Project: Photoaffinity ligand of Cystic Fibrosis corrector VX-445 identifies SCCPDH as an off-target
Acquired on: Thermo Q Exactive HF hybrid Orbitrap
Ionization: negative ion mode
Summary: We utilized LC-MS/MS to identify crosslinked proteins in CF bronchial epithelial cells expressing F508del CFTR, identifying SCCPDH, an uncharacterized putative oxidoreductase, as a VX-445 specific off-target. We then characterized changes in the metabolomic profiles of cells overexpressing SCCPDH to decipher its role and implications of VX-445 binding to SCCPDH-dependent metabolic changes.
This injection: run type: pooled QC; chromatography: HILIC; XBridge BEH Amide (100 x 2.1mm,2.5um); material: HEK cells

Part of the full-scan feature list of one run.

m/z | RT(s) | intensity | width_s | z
526.165 | 107 | 4.5e4 | 4 | -
283.067 | 107 | 4.4e4 | 6 | -
180.033 | 107 | 4.2e4 | 5 | -
513.018 | 107 | 4.0e4 | 9 | -
782.639 | 107 | 3.9e4 | 6 | -
302.990 | 107 | 3.6e4 | 10 | -
96.960 | 107 | 3.3e4 | 5 | -
507.028 | 107 | 3.1e4 | 11 | -
316.987 | 107 | 3.0e4 | 25 | -
376.986 | 107 | 2.8e4 | 8 | -
513.176 | 108 | 1.1e5 | 5 | 1
506.289 | 108 | 9.8e4 | 4 | -
82.954 | 108 | 8.7e4 | 6 | -
246.045 | 108 | 5.4e4 | 3 | -
791.216 | 108 | 4.6e4 | 4 | 1
485.005 | 108 | 3.5e4 | 9 | -
153.981 | 108 | 3.2e4 | 6 | -
493.031 | 108 | 2.9e4 | 9 | -
759.278 | 108 | 2.8e4 | 5 | -
477.037 | 108 | 2.8e4 | 10 | -
136.862 | 108 | 6.9e4 | 29 | -
146.987 | 108 | 5.0e4 | 29 | -
467.014 | 108 | 4.4e4 | 18 | -
391.023 | 108 | 4.1e4 | 7 | -
449.024 | 108 | 3.6e4 | 3 | -
204.981 | 108 | 3.4e4 | 7 | -
375.156 | 108 | 4.6e4 | 5 | -
748.570 | 108 | 4.5e4 | 5 | -
232.931 | 108 | 3.9e4 | 10 | -
246.091 | 108 | 3.8e4 | 4 | -
269.005 | 108 | 3.0e4 | 16 | -
267.075 | 108 | 4.8e4 | 6 | -
267.010 | 108 | 4.6e4 | 8 | -
299.016 | 108 | 4.4e4 | 10 | -
186.998 | 109 | 3.8e4 | 48 | -
451.038 | 109 | 3.6e4 | 22 | -
393.019 | 109 | 3.0e4 | 12 | -
433.030 | 109 | 3.0e4 | 12 | -
438.167 | 109 | 7.4e4 | 4 | 1
447.009 | 109 | 4.1e4 | 23 | -
493.012 | 109 | 3.1e4 | 16 | -
132.867 | 109 | 2.3e5 | 7 | -
304.987 | 109 | 2.9e4 | 28 | -
74.025 | 110 | 2.9e4 | 4 | -
106.041 | 111 | 1.4e5 | 1 | -
170.045 | 111 | 3.6e4 | 4 | -
160.841 | 112 | 7.1e4 | 3 | -
342.088 | 112 | 4.4e4 | 9 | -
162.838 | 112 | 6.5e4 | 4 | -
117.019 | 112 | 1.8e5 | 1 | -
144.066 | 112 | 6.2e4 | 4 | -
130.058 | 112 | 8.1e4 | 16 | -
189.858 | 113 | 1.1e5 | 2 | -
187.860 | 113 | 1.6e5 | 3 | -
106.041 | 113 | 1.2e5 | 1 | -
143.864 | 113 | 4.0e4 | 2 | -
197.807 | 113 | 7.2e4 | 3 | -
199.805 | 113 | 3.8e4 | 3 | -
141.867 | 113 | 5.7e4 | 2 | -
195.810 | 114 | 5.9e4 | 3 | -
173.045 | 114 | 4.1e4 | 5 | -
186.897 | 114 | 2.9e4 | 3 | -
137.035 | 115 | 1.1e5 | 2 | -
201.996 | 115 | 6.0e4 | 6 | -
438.026 | 115 | 2.9e4 | 6 | -
300.926 | 116 | 3.6e4 | 6 | -
296.930 | 116 | 3.5e4 | 6 | -
236.093 | 116 | 1.2e5 | 8 | 1
158.082 | 116 | 1.2e5 | 6 | -
298.930 | 116 | 8.5e4 | 7 | -
216.944 | 116 | 7.8e4 | 6 | -
451.021 | 116 | 3.2e4 | 37 | -
235.934 | 116 | 2.9e4 | 5 | -
110.975 | 117 | 2.3e5 | 11 | -
99.009 | 117 | 1.8e5 | 4 | -
178.050 | 117 | 8.9e4 | 5 | -
161.913 | 117 | 8.1e4 | 9 | -
425.024 | 117 | 2.8e4 | 16 | -
171.066 | 117 | 1.5e5 | 5 | 1
127.076 | 117 | 4.5e4 | 5 | -
286.996 | 117 | 4.2e4 | 30 | -
299.088 | 117 | 3.5e4 | 5 | -
233.934 | 117 | 9.1e4 | 6 | -
231.943 | 117 | 5.1e4 | 11 | -
437.006 | 117 | 3.3e4 | 31 | -
295.922 | 117 | 3.0e4 | 7 | -
252.994 | 117 | 2.8e4 | 9 | -
243.884 | 118 | 5.9e4 | 8 | -
244.903 | 118 | 3.9e4 | 7 | -
165.019 | 118 | 1.0e5 | 4 | -
149.912 | 118 | 6.3e4 | 9 | -
186.905 | 118 | 4.1e4 | 8 | -
161.884 | 118 | 4.0e4 | 10 | -
281.005 | 118 | 3.0e4 | 29 | -
93.046 | 119 | 1.8e5 | 8 | -
248.922 | 119 | 1.1e5 | 12 | -
213.916 | 119 | 6.4e4 | 11 | -
193.910 | 119 | 6.1e4 | 8 | -
249.849 | 119 | 3.2e4 | 9 | -
244.897 | 120 | 2.0e5 | 10 | -
336.879 | 120 | 4.2e4 | 7 | -
115.920 | 120 | 3.4e4 | 8 | -
380.999 | 120 | 3.4e4 | 54 | -
247.899 | 120 | 7.4e4 | 9 | -
197.906 | 120 | 5.6e4 | 9 | -
265.912 | 120 | 3.5e4 | 8 | -
134.894 | 120 | 3.5e4 | 9 | -
246.895 | 121 | 1.3e5 | 10 | -
159.886 | 121 | 7.4e4 | 11 | -
241.910 | 121 | 3.7e4 | 4 | -
242.900 | 121 | 9.4e4 | 10 | -
124.890 | 121 | 4.4e4 | 14 | -
590.381 | 122 | 5.6e4 | 10 | -
248.080 | 122 | 4.2e4 | 12 | -
310.967 | 122 | 3.9e4 | 6 | -
316.921 | 122 | 3.4e4 | 11 | -
243.888 | 123 | 3.8e4 | 3 | -
497.168 | 123 | 6.0e4 | 22 | -
170.883 | 123 | 4.4e4 | 9 | -
224.908 | 123 | 3.6e4 | 8 | -
216.877 | 124 | 2.2e5 | 14 | -
212.884 | 124 | 4.8e4 | 8 | -
181.050 | 124 | 1.4e5 | 7 | 1
168.886 | 124 | 1.4e5 | 14 | -
122.893 | 125 | 1.3e5 | 14 | -
333.091 | 125 | 4.3e4 | 16 | -
103.040 | 125 | 1.1e5 | 2 | -
133.991 | 126 | 1.8e5 | 1 | -
134.864 | 126 | 1.6e5 | 27 | -
187.860 | 127 | 1.1e5 | 5 | -
189.857 | 127 | 6.8e4 | 5 | -
398.014 | 127 | 4.0e4 | 3 | -
141.867 | 127 | 3.8e4 | 6 | -
402.009 | 127 | 2.9e4 | 4 | -
400.014 | 127 | 6.6e4 | 3 | -
370.995 | 127 | 4.1e4 | 7 | -
103.040 | 127 | 1.5e5 | 2 | -
197.807 | 127 | 5.4e4 | 6 | -
195.810 | 127 | 4.4e4 | 6 | -
188.092 | 128 | 1.6e5 | 6 | -
303.081 | 128 | 6.4e4 | 3 | -
332.097 | 128 | 4.5e4 | 4 | -
322.077 | 128 | 4.1e4 | 5 | -
437.214 | 128 | 1.3e5 | 4 | 1
160.935 | 128 | 4.6e4 | 19 | -
88.040 | 128 | 4.4e4 | 5 | -
307.095 | 128 | 4.0e4 | 3 | -
106.041 | 128 | 1.2e5 | 2 | -
286.091 | 128 | 6.6e4 | 5 | -
146.081 | 128 | 4.6e4 | 5 | -
80.965 | 128 | 4.1e4 | 7 | -
115.039 | 129 | 1.5e5 | 2 | -
243.103 | 129 | 7.9e4 | 5 | -
152.116 | 129 | 3.5e4 | 5 | -
287.110 | 129 | 5.3e4 | 5 | -
445.200 | 129 | 3.9e4 | 3 | -
288.107 | 130 | 1.1e5 | 5 | -
332.114 | 130 | 7.5e4 | 5 | 1
331.117 | 130 | 5.2e4 | 5 | -
129.036 | 130 | 3.4e4 | 5 | -
104.021 | 130 | 1.9e5 | 3 | -
217.050 | 130 | 4.4e4 | 6 | -
216.054 | 130 | 3.1e4 | 7 | -
226.089 | 130 | 2.8e4 | 4 | -
131.013 | 131 | 1.7e5 | 2 | -
87.009 | 131 | 6.5e4 | 6 | -
135.010 | 132 | 1.3e5 | 4 | -
220.029 | 132 | 3.2e4 | 2 | -
150.025 | 132 | 2.9e4 | 2 | -
131.013 | 132 | 2.0e5 | 2 | -
135.010 | 133 | 1.3e5 | 2 | -
300.904 | 133 | 4.2e4 | 7 | -
98.061 | 133 | 3.1e4 | 7 | -
130.016 | 133 | 1.6e5 | 5 | -
175.020 | 133 | 5.2e4 | 10 | -
277.016 | 133 | 3.5e4 | 8 | -
176.038 | 134 | 1.6e5 | 9 | -
132.015 | 134 | 1.1e5 | 14 | -
263.034 | 134 | 6.5e4 | 8 | -
276.019 | 134 | 3.5e4 | 9 | -
305.049 | 134 | 2.9e4 | 7 | -
261.042 | 134 | 6.0e4 | 8 | -
207.018 | 134 | 3.6e4 | 10 | -
206.017 | 134 | 3.4e4 | 12 | -
157.015 | 134 | 9.5e4 | 12 | -
247.022 | 134 | 4.8e4 | 10 | -
245.030 | 135 | 3.4e4 | 10 | -
203.015 | 135 | 1.6e5 | 10 | -
218.031 | 135 | 1.3e5 | 10 | 1
219.027 | 135 | 9.4e4 | 10 | -
246.026 | 135 | 7.0e4 | 10 | -
176.023 | 135 | 5.1e4 | 11 | -
133.011 | 135 | 2.3e5 | 14 | 1
131.013 | 135 | 2.2e5 | 9 | -
233.009 | 135 | 1.7e5 | 9 | -
166.050 | 135 | 7.9e4 | 20 | -
151.022 | 135 | 7.6e4 | 12 | -
201.022 | 135 | 6.2e4 | 10 | -
174.024 | 135 | 5.3e4 | 10 | -
202.019 | 136 | 1.6e5 | 10 | -
